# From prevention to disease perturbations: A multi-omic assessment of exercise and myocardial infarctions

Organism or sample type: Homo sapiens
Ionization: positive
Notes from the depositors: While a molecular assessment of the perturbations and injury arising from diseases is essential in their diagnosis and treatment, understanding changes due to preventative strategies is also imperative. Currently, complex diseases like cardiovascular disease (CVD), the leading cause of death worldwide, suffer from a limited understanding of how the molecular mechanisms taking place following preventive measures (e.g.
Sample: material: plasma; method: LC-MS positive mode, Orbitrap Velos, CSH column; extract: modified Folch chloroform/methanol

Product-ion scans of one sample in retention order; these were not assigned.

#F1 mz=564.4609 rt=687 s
270.2584:47 271.2734:1 321.1469:10 479.0908:1 506.1887:1 545.6393:3 546.4601:22 547.3828:7 564.4582:100

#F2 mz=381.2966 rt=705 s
121.1002:2 123.9136:1 128.9534:4 162.1162:1 164.9195:2 173.0949:1 203.1805:1 204.9934:1 206.1013:1 381.2950:100

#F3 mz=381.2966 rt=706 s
165.1488:6 292.9587:7 297.1891:7 321.0753:16 322.8324:16 339.3067:9 345.3729:12 349.1834:7 363.1958:100 364.3176:8

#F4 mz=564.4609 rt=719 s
270.3150:100 271.0777:3 321.2485:21 546.4862:41 547.4406:2

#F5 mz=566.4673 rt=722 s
270.2798:57 271.2829:59 272.2863:6 321.2068:13 322.2102:19 323.2128:3 547.4573:15 548.4600:4 564.4579:4 566.4693:100

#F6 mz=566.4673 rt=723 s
547.5900:100 548.5693:9

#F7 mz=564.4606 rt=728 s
270.3141:100 321.2104:20 546.4851:41

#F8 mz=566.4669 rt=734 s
270.2791:47 271.2823:51 272.2854:4 321.2060:17 322.2094:22 382.2583:4 383.2621:7 547.4554:16 548.4589:3 566.4681:100

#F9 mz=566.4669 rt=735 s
270.2816:88 271.2606:100 272.2605:10 321.1840:26 322.1785:34 323.2015:5 382.2286:5 383.2557:11 547.4443:73 548.4332:20

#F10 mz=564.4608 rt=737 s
265.0986:1 270.2419:40 270.9171:2 321.1852:14 382.2413:3 546.4552:20 547.4319:1 564.4675:100

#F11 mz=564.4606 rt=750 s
265.2728:2 270.2839:100 321.2279:29 382.2635:5 508.4366:2 546.4557:43

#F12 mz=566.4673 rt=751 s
270.2798:57 271.2828:58 272.2862:6 321.2068:18 322.2101:23 383.2630:5 547.4570:15 548.4606:4 564.4615:8 566.4691:100

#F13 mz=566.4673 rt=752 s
321.3227:33 322.2917:41 323.3075:3 382.3014:4 383.3156:7 481.3907:3 547.5102:100 548.4489:12

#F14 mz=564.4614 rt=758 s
265.0936:2 270.2774:100 321.1890:29 382.2448:4 508.4279:3 546.4391:46 547.3837:2

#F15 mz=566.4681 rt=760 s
270.2789:48 271.2823:52 272.2853:4 321.2058:15 322.2091:19 383.2623:4 509.4026:4 547.4548:14 548.4592:3 566.4684:100

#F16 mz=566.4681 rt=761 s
270.2616:90 271.2593:100 321.1940:20 322.1807:22 481.3322:47 509.3748:23 510.4404:25 547.4671:70 548.4343:28 549.3730:15

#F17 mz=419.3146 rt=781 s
71.0929:12 85.1071:30 127.1163:89 141.0863:4 148.9912:7 261.0897:5 275.0414:100 289.1440:5 293.1315:39 401.2873:2

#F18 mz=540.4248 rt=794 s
270.2751:100 297.1274:11 522.4489:3

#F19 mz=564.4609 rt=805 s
265.1560:2 270.2810:34 321.2333:2 507.7510:8 508.4366:100 546.5106:9

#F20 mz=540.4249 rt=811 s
270.2407:100 297.1268:10

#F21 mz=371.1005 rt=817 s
149.0447:7 266.9986:100 268.9778:4 281.0507:13 285.0092:96 299.0612:6 339.0376:4 355.0695:100

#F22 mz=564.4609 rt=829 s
221.1467:3 265.2008:8 270.2728:100 270.9041:3 288.2972:2 508.4248:23 546.4681:15

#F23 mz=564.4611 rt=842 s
237.2533:3 265.2202:8 270.3389:95 288.3276:2 507.5201:12 508.4204:100 509.1845:3 536.5193:4 546.4775:22

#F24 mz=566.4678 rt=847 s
265.1440:10 266.1474:9 270.2795:76 271.2826:80 451.3252:8 508.3970:18 509.4028:57 510.4062:12 547.4565:9 566.4688:100

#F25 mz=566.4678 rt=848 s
265.2064:5 266.2039:4 271.3014:60 272.2316:7 508.5198:24 509.4407:100 510.3678:21 537.4916:5 547.4827:24 548.4612:6

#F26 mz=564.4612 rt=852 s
237.1598:3 265.1385:9 270.2714:100 288.2640:2 507.4240:12 508.3912:97 536.5432:5 546.4318:24

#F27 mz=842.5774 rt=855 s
702.5412:6 722.6312:16 757.6629:7 760.2419:6 782.6186:6 783.5925:21 784.4977:8 806.4315:7 824.5040:12 842.5718:100

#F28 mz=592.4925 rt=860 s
298.3188:100 299.3416:3 321.1827:18 574.4717:35 575.4454:4

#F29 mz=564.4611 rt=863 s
221.1524:3 237.1640:2 265.1703:12 270.3023:100 321.1768:2 507.4913:4 508.4271:36 546.4368:21

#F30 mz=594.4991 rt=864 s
298.3106:53 299.3138:63 300.3170:6 321.2063:15 322.2096:18 323.2122:2 575.4866:16 576.4904:4 594.4996:100
